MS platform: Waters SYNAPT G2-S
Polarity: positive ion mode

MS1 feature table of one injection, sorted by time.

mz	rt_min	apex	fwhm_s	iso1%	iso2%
764.019	5.36	5.4e2	10	-	-
801.479	5.36	5.4e2	9	-	-
785.993	5.36	5.0e2	6	-	-
752.508	5.38	1.9e3	4	-	-
810.003	5.38	1.4e3	9	-	-
160.035	5.38	1.3e3	5	-	-
728.001	5.38	1.2e3	4	-	-
126.021	5.38	1.1e3	5	-	-
767.967	5.38	9.0e2	5	-	-
746.999	5.38	7.4e2	11	-	-
669.472	5.38	7.0e2	6	-	-
324.041	5.38	6.9e2	5	-	-
805.493	5.38	6.1e2	6	-	-
846.496	5.38	5.6e2	7	-	-
652.053	5.38	5.2e2	9	-	-
570.048	5.38	5.0e2	5	-	-
810.021	5.38	4.3e2	8	-	-
734.054	5.38	4.0e2	6	-	-
256.066	5.38	3.9e2	9	-	-
242.051	5.43	1.8e3	6	-	-
456.965	5.43	1.6e3	5	-	-
263.074	5.43	1.4e3	7	-	-
195.024	5.43	1.2e3	4	-	-
374.962	5.43	1.2e3	12	-	-
690.991	5.43	1.1e3	4	28	-
366.974	5.43	9.1e2	5	-	-
203.052	5.43	7.6e2	10	-	-
613.004	5.43	7.3e2	12	-	-
345.014	5.43	7.1e2	7	-	-
590.992	5.43	7.0e2	12	-	-
778.988	5.43	6.9e2	4	-	-
325.024	5.43	6.8e2	14	-	-
591.021	5.43	5.5e2	5	-	-
366.994	5.43	4.9e2	6	-	-
450.171	5.44	1.8e3	6	-	-
185.030	5.44	1.4e3	6	-	-
181.008	5.44	1.3e3	7	-	-
226.144	5.44	7.7e2	5	-	-
171.014	5.44	7.7e2	6	-	-
383.041	5.44	7.6e2	7	-	-
299.011	5.44	6.2e2	4	-	-
349.035	5.44	6.1e2	4	-	-
162.998	5.44	5.6e2	8	-	-
202.057	5.44	5.4e2	4	-	-
259.028	5.44	5.0e2	4	-	-
134.019	5.44	4.9e2	15	-	-
491.056	5.44	4.9e2	4	-	-
299.071	5.44	4.4e2	6	-	-
220.069	5.44	4.0e2	8	-	-
218.050	5.44	3.9e2	9	-	-
301.036	5.44	3.9e2	6	-	-
251.136	5.46	1.8e3	8	22	-
271.060	5.46	1.4e3	10	-	-
333.019	5.46	1.1e3	7	-	-
177.025	5.46	1.1e3	13	-	-
248.098	5.46	7.3e2	5	-	-
262.982	5.46	7.1e2	10	-	-
144.928	5.46	6.5e2	6	-	-
270.131	5.46	5.8e2	3	-	-
481.152	5.46	5.3e2	5	-	-
158.018	5.46	5.3e2	9	-	-
180.075	5.46	5.0e2	4	-	-
469.070	5.46	4.7e2	8	-	-
335.020	5.46	4.0e2	7	-	-
404.030	5.46	3.9e2	6	-	-
467.162	5.48	1.2e3	5	-	-
134.096	5.48	7.9e2	4	-	-
317.108	5.48	7.4e2	3	-	-
239.138	5.48	7.0e2	6	-	-
144.047	5.50	1.2e3	10	-	-
447.091	5.50	9.0e2	9	23	-
311.038	5.50	7.6e2	7	-	-
174.014	5.50	7.2e2	7	-	-
198.087	5.50	5.0e2	8	-	-
550.628	5.50	4.7e2	38	-	-
113.023	5.50	3.9e2	7	-	-
226.116	5.51	1.3e3	9	-	-
141.066	5.51	1.2e3	6	-	-
263.136	5.51	8.5e2	8	14	-
180.990	5.51	6.9e2	7	-	-
423.198	5.51	6.7e2	9	-	-
166.084	5.51	6.7e2	8	-	-
267.111	5.51	6.1e2	6	-	-
331.124	5.51	5.7e2	7	-	-
281.106	5.51	3.9e2	6	-	-
242.090	5.51	3.8e2	6	-	-
309.141	5.53	1.0e3	5	-	-
192.025	5.53	9.2e2	6	-	-
233.063	5.53	9.2e2	7	-	-
262.077	5.53	8.4e2	12	-	-
398.024	5.53	6.8e2	9	-	-
781.147	5.53	6.2e2	12	-	-
287.160	5.53	5.5e2	5	-	-
235.008	5.53	5.4e2	8	-	-
348.993	5.53	5.0e2	7	-	-
162.014	5.53	4.7e2	4	-	-
225.123	5.53	4.6e2	9	-	-
279.094	5.53	4.3e2	17	-	-
413.122	5.53	4.2e2	9	-	-
245.149	5.53	3.9e2	10	-	-
360.068	5.55	1.5e3	10	24	-
779.148	5.55	6.8e2	12	-	-
347.121	5.55	6.5e2	6	-	-
780.150	5.55	6.2e2	10	-	-
114.055	5.55	6.1e2	14	-	-
325.139	5.56	1.6e3	5	-	-
184.037	5.56	1.3e3	10	12	-
527.047	5.56	9.0e2	4	-	-
219.134	5.56	8.4e2	8	-	-
376.043	5.56	5.1e2	8	35	-
278.050	5.56	4.1e2	8	-	-
241.070	5.56	4.1e2	4	-	-
331.038	5.56	3.9e2	8	-	-
174.087	5.58	1.1e3	13	-	-
705.131	5.58	4.0e2	15	-	-
240.095	5.60	1.2e3	11	-	-
158.129	5.60	9.8e2	7	-	-
515.536	5.60	8.6e2	10	-	-
266.175	5.60	7.5e2	6	-	-
243.135	5.60	4.3e2	7	-	-
255.064	5.62	1.6e3	6	-	-
431.096	5.62	1.5e3	6	30	-
321.115	5.62	1.3e3	7	-	-
176.128	5.62	1.3e3	7	-	-
411.162	5.62	8.7e2	12	-	-
231.171	5.62	5.5e2	9	-	-
427.138	5.62	4.7e2	8	-	-
206.045	5.62	4.4e2	17	-	-
166.086	5.63	7.1e2	6	-	-
365.044	5.63	5.9e2	19	-	-
453.075	5.63	5.8e2	4	-	-
307.137	5.63	5.6e2	15	-	-
256.069	5.63	5.4e2	6	-	-
427.134	5.63	5.3e2	7	-	-
381.020	5.63	5.2e2	14	-	-
214.143	5.63	4.5e2	10	-	-
155.042	5.63	4.4e2	5	-	-
139.123	5.63	3.9e2	4	-	-
214.119	5.63	3.8e2	10	-	-
293.063	5.65	1.3e3	7	-	-
343.062	5.65	8.3e2	15	19	-
236.149	5.65	6.1e2	6	-	-
303.070	5.68	1.6e3	6	-	-
149.021	5.68	1.4e3	6	-	-
341.025	5.70	1.1e3	7	-	-
157.060	5.70	1.1e3	8	-	-
111.055	5.70	1.0e3	8	-	-
253.129	5.70	7.7e2	9	-	-
186.087	5.70	6.2e2	6	-	-
309.095	5.71	1.7e3	11	17	-
255.134	5.71	1.6e3	8	17	-
141.066	5.71	1.3e3	8	-	-
261.123	5.71	9.7e2	12	27	-
201.073	5.71	8.4e2	7	-	-
216.032	5.71	8.1e2	7	-	-
262.038	5.71	7.5e2	4	-	-
315.103	5.71	7.4e2	12	-	-
136.075	5.71	6.0e2	6	-	-
331.077	5.71	5.1e2	10	-	-
272.112	5.71	3.9e2	16	-	-
250.143	5.71	3.8e2	7	-	-
290.123	5.73	9.4e2	18	-	-
166.097	5.73	8.6e2	12	-	-
229.129	5.73	8.4e2	9	-	-
333.142	5.73	7.4e2	9	-	-
280.164	5.73	5.6e2	11	-	-
609.303	5.73	4.4e2	4	-	-
130.086	5.73	4.2e2	7	-	-
247.092	5.73	3.8e2	11	-	-
355.263	5.75	1.7e3	5	27	-
132.102	5.75	1.3e3	7	-	-
373.273	5.75	8.2e2	6	-	-
593.328	5.75	6.1e2	5	-	-
705.379	5.76	1.4e3	6	34	-
486.502	5.76	1.2e3	158	-	-
254.110	5.76	8.5e2	6	-	-
294.180	5.76	8.1e2	16	-	-
146.117	5.76	6.0e2	10	-	-
176.128	5.76	5.6e2	4	-	-
166.066	5.76	5.1e2	17	-	-
305.168	5.76	5.0e2	11	-	-
114.091	5.76	4.1e2	9	-	-
221.128	5.78	1.4e3	13	15	-
283.139	5.78	9.0e2	5	-	-
234.108	5.78	4.5e2	13	-	-
727.362	5.78	3.8e2	6	-	-
514.533	5.80	1.8e3	221	31	10
242.101	5.80	8.3e2	9	-	-
834.236	5.80	6.7e2	26	-	-
269.110	5.80	6.4e2	4	-	-
146.081	5.80	5.6e2	8	-	-
277.153	5.80	4.4e2	8	-	-
187.108	5.80	3.9e2	9	-	-
100.076	5.82	5.2e2	10	-	-
134.096	5.82	4.7e2	11	-	-
305.109	5.82	4.5e2	11	-	-
163.061	5.82	4.4e2	10	-	-
208.170	5.82	4.1e2	22	-	-
194.042	5.83	6.0e2	6	-	-
264.998	5.83	5.3e2	4	-	-
